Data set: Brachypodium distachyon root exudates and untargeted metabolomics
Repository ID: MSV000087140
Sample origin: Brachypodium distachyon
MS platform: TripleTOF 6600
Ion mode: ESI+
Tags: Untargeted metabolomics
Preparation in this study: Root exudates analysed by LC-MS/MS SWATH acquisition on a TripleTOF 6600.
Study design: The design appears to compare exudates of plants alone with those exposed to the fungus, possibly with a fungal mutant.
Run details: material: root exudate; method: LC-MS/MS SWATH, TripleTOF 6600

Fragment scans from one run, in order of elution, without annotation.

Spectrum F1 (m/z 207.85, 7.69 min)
79.02(100),98.96(20),100.07(19),119.91(23),120.92(30),121.06(18)
125.98(57),128.00(20),134.92(17),135.95(31),152.04(18),162.04(19)
163.95(16),174.00(48),193.94(23),196.06(43),205.95(17),207.95(90)

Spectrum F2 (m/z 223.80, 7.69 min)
61.01(42),62.02(19),79.02(19),100.07(24),103.00(100),127.97(22)
128.94(20),130.96(26),136.06(16),140.94(17),142.94(19),142.99(58)
146.99(55),152.05(21),174.00(18),174.95(18),196.06(46),222.10(17)

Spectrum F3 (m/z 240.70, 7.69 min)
85.97(10),100.08(4),120.08(15),130.96(3),148.96(70),149.96(8)
150.96(13),152.05(4),161.01(4),163.98(100),164.99(14),165.98(16)
168.91(6),174.00(8),196.06(39),218.03(42),219.03(4)

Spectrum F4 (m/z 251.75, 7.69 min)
100.07(14),119.92(32),120.92(16),121.91(14),134.95(43),153.89(28)
155.89(26),157.89(11),168.91(44),170.91(82),172.91(52),174.00(28)
174.91(12),196.06(100),218.03(86),219.03(15),220.03(19),234.01(37)

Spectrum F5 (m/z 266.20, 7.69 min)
100.07(14),101.95(13),102.00(29),117.02(100),118.02(17),118.92(13)
119.02(18),133.95(21),135.03(19),152.05(58),165.96(22),180.98(81)
181.98(13),182.98(21),196.06(83),196.98(28),249.98(14),251.98(15)

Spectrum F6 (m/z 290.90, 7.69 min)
118.92(26),133.95(31),134.94(14),135.95(19),136.06(17),136.92(27)
136.96(38),138.96(17),148.97(22),151.94(22),161.01(66),196.06(82)
198.97(23),202.10(21),214.98(15),218.03(100),219.03(18),220.03(14)

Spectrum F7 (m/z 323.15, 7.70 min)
98.98(14),134.94(14),148.96(13),150.97(19),152.94(27),163.98(44)
170.91(30),172.91(24),179.96(22),192.96(18),194.96(22),196.06(100)
218.03(42),234.01(33),242.00(14),249.98(25),251.98(41),253.97(16)

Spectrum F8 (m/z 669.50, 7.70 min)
152.05(6),196.06(100),197.06(6),218.04(26),234.02(40),236.01(4)
251.98(5),296.04(7),391.11(16),413.08(38),414.08(10),415.08(8)
429.06(18),445.03(9),447.03(10),449.03(5),608.14(7),624.11(5)

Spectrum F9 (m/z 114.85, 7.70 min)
55.93(18),57.93(24),59.93(9),61.01(13),62.02(12),62.99(95)
72.94(21),73.97(26),74.48(50),74.98(38),77.04(12),78.01(10)
81.99(68),82.49(100),82.99(22),84.96(23),102.00(24),102.97(24)

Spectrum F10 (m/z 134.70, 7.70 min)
50.97(30),51.48(69),58.99(59),62.99(100),72.94(22),74.48(31)
74.98(44),75.48(36),75.98(12),78.01(11),81.99(22),82.49(50)
82.99(48),83.49(31),84.96(16),85.96(11),102.00(14),102.97(15)

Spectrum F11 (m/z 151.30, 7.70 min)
55.93(11),57.93(24),59.93(11),61.01(8),62.99(11),72.94(100)
74.94(8),79.02(7),87.91(21),100.91(9),102.93(28),110.03(11)
117.92(12),130.95(10),132.94(7),135.03(46),135.92(9),139.94(6)

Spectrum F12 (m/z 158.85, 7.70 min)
58.06(4),61.01(15),62.02(4),62.99(4),64.00(52),79.02(100)
81.02(5),119.92(5)
